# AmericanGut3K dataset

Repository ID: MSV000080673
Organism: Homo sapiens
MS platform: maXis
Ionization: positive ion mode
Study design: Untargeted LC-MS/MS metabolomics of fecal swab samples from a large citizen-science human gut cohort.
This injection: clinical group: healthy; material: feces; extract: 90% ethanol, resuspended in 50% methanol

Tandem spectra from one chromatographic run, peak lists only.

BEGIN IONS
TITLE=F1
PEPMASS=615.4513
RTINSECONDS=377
89.0590 45
133.0858 49
227.2015 999
228.2049 158
597.4223 107
598.4245 39
615.4505 121
END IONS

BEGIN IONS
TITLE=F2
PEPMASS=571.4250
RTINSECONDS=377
89.0590 36
133.0860 41
227.2015 999
228.2048 159
553.3957 129
554.3983 44
571.4252 84
END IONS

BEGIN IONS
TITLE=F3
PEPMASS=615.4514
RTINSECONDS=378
89.0591 43
133.0862 50
177.1122 25
227.2015 999
228.2050 157
597.4217 153
598.4257 51
615.4518 174
END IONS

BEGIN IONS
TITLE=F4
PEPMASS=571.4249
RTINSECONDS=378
89.0590 37
133.0864 37
227.2016 999
228.2049 156
553.3954 141
554.3994 41
571.4248 85
END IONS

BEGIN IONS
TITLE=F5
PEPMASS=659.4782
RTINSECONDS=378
89.0591 48
133.0856 55
177.1124 23
227.2017 999
228.2043 172
641.4479 97
642.4520 30
659.4780 158
END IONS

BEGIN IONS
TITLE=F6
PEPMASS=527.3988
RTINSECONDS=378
89.0592 31
133.0860 29
227.2016 999
228.2048 162
509.3694 156
510.3725 43
527.3978 45
END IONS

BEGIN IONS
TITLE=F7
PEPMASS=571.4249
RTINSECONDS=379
89.0588 35
133.0859 40
177.1123 21
227.2014 999
228.2047 160
553.3950 190
554.3991 63
571.4244 121
END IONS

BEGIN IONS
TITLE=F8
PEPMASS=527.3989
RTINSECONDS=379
89.0591 27
133.0863 29
227.2014 999
228.2048 153
509.3687 136
510.3731 40
527.3986 47
END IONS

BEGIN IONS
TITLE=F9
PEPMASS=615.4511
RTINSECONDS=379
89.0589 53
133.0855 48
227.2014 999
228.2044 159
597.4210 116
598.4243 42
615.4508 121
END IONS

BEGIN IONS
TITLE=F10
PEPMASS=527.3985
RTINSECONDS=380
89.0591 30
133.0860 28
227.2013 999
228.2045 146
509.3682 160
510.3727 44
527.3987 45
END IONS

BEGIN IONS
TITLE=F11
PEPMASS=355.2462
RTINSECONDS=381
75.0234 19
77.0044 19
95.0152 25
99.0617 34
107.0485 15
113.0772 25
117.0721 25
131.0876 26
313.2897 38
331.3039 155
332.3027 31
333.3070 20
349.3131 16
355.2466 999
END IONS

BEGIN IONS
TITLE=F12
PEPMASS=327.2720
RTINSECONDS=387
77.0039 423
83.0838 30
95.0160 395
96.0142 33
97.1022 22
109.1015 18
117.0369 31
123.1168 21
143.0932 24
145.0668 25
147.0801 21
171.0125 19
309.2618 35
327.2719 999
END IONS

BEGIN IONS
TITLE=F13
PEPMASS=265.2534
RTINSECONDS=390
81.0688 108
83.0846 121
95.0850 129
97.1002 104
109.1010 93
111.1163 67
121.1009 123
123.1169 71
135.1169 102
149.1326 107
177.1637 55
247.2428 401
248.2472 99
265.2542 999
END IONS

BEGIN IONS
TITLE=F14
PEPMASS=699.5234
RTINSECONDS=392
143.0145 216
157.0303 77
283.2650 89
309.2792 63
323.2581 96
367.2640 129
397.2383 158
398.2411 68
399.2546 999
400.2582 289
401.2539 92
697.3762 129
697.4179 147
697.9213 86
END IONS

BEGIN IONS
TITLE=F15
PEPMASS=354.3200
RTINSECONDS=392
77.0025 126
89.0415 67
95.0155 104
131.0887 167
132.0893 65
147.0835 196
149.1001 74
313.2919 238
314.2967 81
331.3022 999
332.3053 188
333.3032 71
349.3080 89
354.3214 629
END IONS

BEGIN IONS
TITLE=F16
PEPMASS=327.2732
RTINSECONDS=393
77.0044 317
78.0054 13
83.0849 13
93.0706 12
95.0152 233
96.0141 23
111.1182 14
113.0248 35
249.2585 27
281.2296 14
309.2620 38
310.3165 43
325.2650 13
327.2720 999
END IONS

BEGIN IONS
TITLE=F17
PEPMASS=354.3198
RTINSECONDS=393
75.0248 133
77.0050 230
93.0357 61
95.0157 145
107.0523 66
111.1153 56
117.0731 104
131.0897 196
147.0835 104
313.2960 204
314.2982 63
331.3034 999
332.3058 283
354.3188 683
END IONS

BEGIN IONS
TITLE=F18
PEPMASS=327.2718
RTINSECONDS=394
77.0041 278
78.0048 25
81.0688 12
95.0155 232
96.0159 23
97.1011 12
109.1006 19
113.0254 19
117.0354 12
147.0834 14
249.2554 20
309.2628 23
310.2699 12
327.2721 999
END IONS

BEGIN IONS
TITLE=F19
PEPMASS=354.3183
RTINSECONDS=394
75.0256 150
77.0047 120
93.0373 95
95.0154 167
113.0766 160
117.0719 244
131.0881 247
161.1019 55
313.2937 354
314.2973 74
331.3019 999
332.3094 164
349.3138 85
354.3211 522
END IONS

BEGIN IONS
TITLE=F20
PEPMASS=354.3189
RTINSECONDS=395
75.0244 112
77.0039 196
95.0155 101
99.0618 45
113.0772 60
117.0730 170
131.0893 138
147.0824 96
313.2910 252
314.2925 46
331.3037 999
332.3074 338
349.3107 69
354.3214 569
END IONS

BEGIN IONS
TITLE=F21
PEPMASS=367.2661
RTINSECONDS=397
110.0372 19
135.1199 30
171.1390 18
195.1053 32
196.9755 19
221.1409 19
229.0075 18
248.2038 18
261.1664 19
278.1898 19
288.1579 19
342.0692 20
347.6745 19
367.2632 999
END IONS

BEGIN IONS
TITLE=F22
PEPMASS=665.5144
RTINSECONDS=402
171.0140 104
321.2395 669
322.2451 176
365.2617 77
367.2636 999
368.2652 279
369.2641 101
547.3285 74
607.3405 73
643.5858 111
644.5969 92
663.3698 69
663.4288 89
663.4599 87
END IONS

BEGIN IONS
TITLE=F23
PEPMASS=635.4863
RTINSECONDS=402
125.0225 63
139.0363 85
153.0028 54
171.0145 63
227.2003 67
255.2348 44
319.2316 64
320.2261 38
321.2403 999
322.2445 249
335.2152 86
337.2331 423
338.2425 101
577.3380 68
END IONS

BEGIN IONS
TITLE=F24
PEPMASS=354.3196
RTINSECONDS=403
75.0246 74
77.0042 116
93.0370 62
113.0760 67
117.0716 108
131.0894 157
147.0853 100
295.2820 80
313.2923 172
314.2934 83
331.3028 999
332.3065 375
349.3118 103
354.3179 501
END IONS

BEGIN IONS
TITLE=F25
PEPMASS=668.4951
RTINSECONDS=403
153.0027 168
171.0148 195
307.2627 397
321.2403 430
322.2431 199
325.2742 325
367.2646 999
368.2701 193
607.3430 171
643.5878 634
644.5876 411
665.3875 389
666.3910 164
668.4966 899
END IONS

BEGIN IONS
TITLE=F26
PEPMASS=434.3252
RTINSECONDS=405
85.1056 113
98.9835 201
107.0703 104
116.9981 101
141.1299 110
214.9938 101
222.1494 160
227.1403 101
229.0028 204
231.0278 182
339.3003 107
377.2712 179
432.3289 126
434.3281 999
END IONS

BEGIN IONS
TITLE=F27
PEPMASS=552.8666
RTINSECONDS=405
87.0434 25
89.0593 50
133.0871 93
227.2006 999
228.2033 144
255.2326 367
256.2338 77
257.2430 34
491.3039 36
544.3614 51
550.3410 26
551.2655 219
551.3171 124
552.8648 61
END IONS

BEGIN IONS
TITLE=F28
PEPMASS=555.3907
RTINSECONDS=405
89.0588 38
99.1164 28
133.0844 51
227.2020 999
228.2056 138
229.2024 31
255.2308 230
493.2838 31
509.3660 29
552.2717 32
552.8726 28
553.2560 31
553.3025 47
555.3911 185
END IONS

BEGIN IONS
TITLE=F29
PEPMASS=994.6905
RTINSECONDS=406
89.0586 66
133.0870 93
177.1123 46
225.1723 32
255.2323 999
256.2370 209
637.4118 26
756.4039 27
767.4490 27
815.4865 28
937.5131 29
991.5912 31
992.4696 28
994.6891 322
END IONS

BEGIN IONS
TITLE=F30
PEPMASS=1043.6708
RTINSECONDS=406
201.1154 35
255.2346 91
256.2379 36
257.2442 36
367.2697 33
979.5300 34
1039.5231 68
1039.7512 49
1040.5336 66
1040.5803 56
1040.7313 46
1041.5144 62
1041.5715 62
1043.6660 999
END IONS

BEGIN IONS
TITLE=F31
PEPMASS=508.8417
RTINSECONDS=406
85.1022 35
89.0578 157
133.0866 151
177.1154 52
188.1046 29
227.2023 653
228.2022 71
255.2327 999
256.2360 198
327.2030 31
447.2659 38
465.3427 29
507.2977 116
508.8417 41
END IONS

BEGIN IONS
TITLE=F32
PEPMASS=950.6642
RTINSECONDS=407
89.0583 54
133.0861 98
177.1143 43
194.9959 22
210.9992 21
255.2331 999
256.2370 143
933.6309 31
950.6635 604
END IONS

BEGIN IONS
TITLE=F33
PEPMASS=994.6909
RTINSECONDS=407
89.0591 54
133.0855 125
177.1105 37
255.2333 999
256.2369 181
257.2371 30
299.2593 29
935.4979 51
978.6721 22
991.5435 20
992.6069 20
994.6905 363
END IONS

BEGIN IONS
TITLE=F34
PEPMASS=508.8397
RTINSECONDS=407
87.0418 43
89.0584 139
117.0880 33
133.0859 82
177.1103 60
210.1161 47
211.2051 51
227.2005 999
228.2062 98
255.2334 826
256.2340 121
257.2351 39
450.2870 42
507.2909 71
END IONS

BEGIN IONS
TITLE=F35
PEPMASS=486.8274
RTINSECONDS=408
89.0585 130
90.0623 46
124.0807 39
133.0834 90
166.0912 39
210.1186 55
211.2044 71
255.2320 999
256.2368 171
257.2368 39
411.3095 49
478.3165 66
485.2729 94
485.3094 53
END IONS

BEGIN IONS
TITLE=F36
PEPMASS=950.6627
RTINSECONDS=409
87.0431 26
89.0577 59
133.0852 106
177.1100 28
229.0023 25
255.2332 999
256.2359 168
950.6603 356
END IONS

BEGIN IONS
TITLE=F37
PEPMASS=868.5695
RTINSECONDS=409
133.0846 15
255.2331 65
256.2348 47
257.2381 23
864.6187 45
865.6176 24
868.5697 999
END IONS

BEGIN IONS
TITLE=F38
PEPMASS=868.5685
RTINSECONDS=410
255.2331 68
256.2365 59
257.2408 24
639.3579 22
864.6160 35
865.6190 20
868.5693 999
END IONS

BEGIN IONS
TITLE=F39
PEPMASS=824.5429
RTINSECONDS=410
255.2326 57
256.2351 42
257.2395 21
595.3304 24
820.5908 41
821.5937 19
824.5444 999
END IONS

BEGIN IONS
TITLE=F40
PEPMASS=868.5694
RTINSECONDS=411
133.0865 16
255.2330 87
256.2361 68
257.2391 22
639.3609 18
864.6151 49
865.4784 11
865.6125 21
868.5697 999
END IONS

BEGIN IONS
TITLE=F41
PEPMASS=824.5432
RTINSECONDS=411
255.2328 49
256.2361 40
257.2375 19
595.3317 24
820.5879 38
821.5947 19
824.5435 999
END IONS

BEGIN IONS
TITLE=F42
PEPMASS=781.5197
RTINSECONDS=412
779.5134 999
781.5202 112
END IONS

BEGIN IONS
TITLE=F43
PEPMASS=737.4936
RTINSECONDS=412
735.4877 999
737.4935 112
END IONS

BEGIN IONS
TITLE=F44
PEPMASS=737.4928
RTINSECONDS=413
735.4873 999
737.4936 112
END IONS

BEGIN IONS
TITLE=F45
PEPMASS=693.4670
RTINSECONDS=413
691.4609 999
693.4671 103
END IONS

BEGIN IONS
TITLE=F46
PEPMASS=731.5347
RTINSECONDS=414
89.0594 54
133.0856 67
177.1120 27
255.2326 999
256.2359 188
713.5041 71
714.5071 25
731.5353 203
END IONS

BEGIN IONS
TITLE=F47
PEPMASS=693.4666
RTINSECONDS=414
691.4608 999
693.4662 104
END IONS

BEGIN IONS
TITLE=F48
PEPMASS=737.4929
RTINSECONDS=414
735.4875 999
737.4933 115
END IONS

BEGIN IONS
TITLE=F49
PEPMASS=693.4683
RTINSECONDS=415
691.4608 999
693.4669 103
END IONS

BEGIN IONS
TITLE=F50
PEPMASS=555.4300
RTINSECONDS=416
89.0592 26
133.0862 37
255.2326 999
256.2359 183
537.3997 143
538.4027 43
555.4304 58
END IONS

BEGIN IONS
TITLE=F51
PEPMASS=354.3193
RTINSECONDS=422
75.0251 144
77.0040 206
79.0197 57
95.0153 93
99.0607 65
117.0722 143
131.0873 91
147.0830 105
295.2873 81
313.2935 196
331.3030 999
332.3083 213
349.3151 56
354.3180 470
END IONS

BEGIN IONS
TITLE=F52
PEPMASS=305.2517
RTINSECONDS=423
81.0688 638
121.1032 555
135.1158 916
150.9430 721
155.1431 805
173.9905 860
238.1391 721
250.2594 832
289.2084 832
303.1420 999
303.2691 666
END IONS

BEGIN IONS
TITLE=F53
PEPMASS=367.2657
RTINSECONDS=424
81.0692 13
115.0734 13
125.0112 12
139.0816 12
210.9883 16
251.1348 16
263.2466 12
278.2080 13
299.0963 12
305.2624 12
324.2614 15
365.2003 12
365.2478 19
367.2642 999
END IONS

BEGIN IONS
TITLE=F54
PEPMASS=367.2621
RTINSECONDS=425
79.0008 26
107.0853 28
118.0308 24
123.0400 27
125.0197 40
136.0475 51
153.0530 22
175.1405 27
249.2685 28
279.0927 26
293.2998 26
320.2977 24
350.2781 34
367.2627 999
END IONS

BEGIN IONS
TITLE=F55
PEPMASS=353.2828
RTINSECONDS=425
75.0259 114
77.0040 137
95.0156 97
99.0630 70
107.0528 63
117.0731 144
131.0897 100
147.0835 150
313.2928 311
314.2933 77
331.3044 999
332.3075 235
349.3109 61
350.3157 55
END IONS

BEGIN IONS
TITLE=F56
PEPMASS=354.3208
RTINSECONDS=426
75.0256 115
77.0035 155
95.0140 71
117.0724 141
131.0883 76
147.0842 81
295.2845 52
313.2934 283
314.2934 53
331.3028 999
332.3051 186
338.3472 65
349.3139 104
354.3195 502
END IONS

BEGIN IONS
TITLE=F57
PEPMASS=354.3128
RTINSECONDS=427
75.0250 97
77.0044 185
95.0149 213
97.0454 61
113.0788 86
117.0735 172
131.0893 231
145.1039 83
147.0827 74
313.2925 200
331.3038 999
332.3072 300
338.3432 301
349.3117 98
END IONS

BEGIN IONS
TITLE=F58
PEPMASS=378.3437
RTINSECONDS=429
77.0076 661
82.0718 441
85.0989 411
151.0755 573
153.0175 382
164.1524 529
195.1262 999
200.2025 382
255.2411 514
329.2899 734
332.2968 470
351.3392 367
364.3258 411
376.2824 441
END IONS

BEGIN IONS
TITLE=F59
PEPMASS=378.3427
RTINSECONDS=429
94.0300 999
111.0795 451
129.0509 306
145.0449 403
145.0676 516
161.0570 322
193.0880 564
252.1061 564
279.2286 290
324.0764 435
343.2567 564
359.3014 371
361.3173 339
363.2834 339
END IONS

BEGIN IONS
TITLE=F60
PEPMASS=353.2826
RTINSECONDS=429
75.0253 177
77.0042 196
79.0207 85
85.0999 76
95.0153 146
117.0745 86
131.0860 75
147.0856 60
295.2847 70
313.2951 290
331.3031 999
332.3045 207
349.3155 88
353.2791 71
END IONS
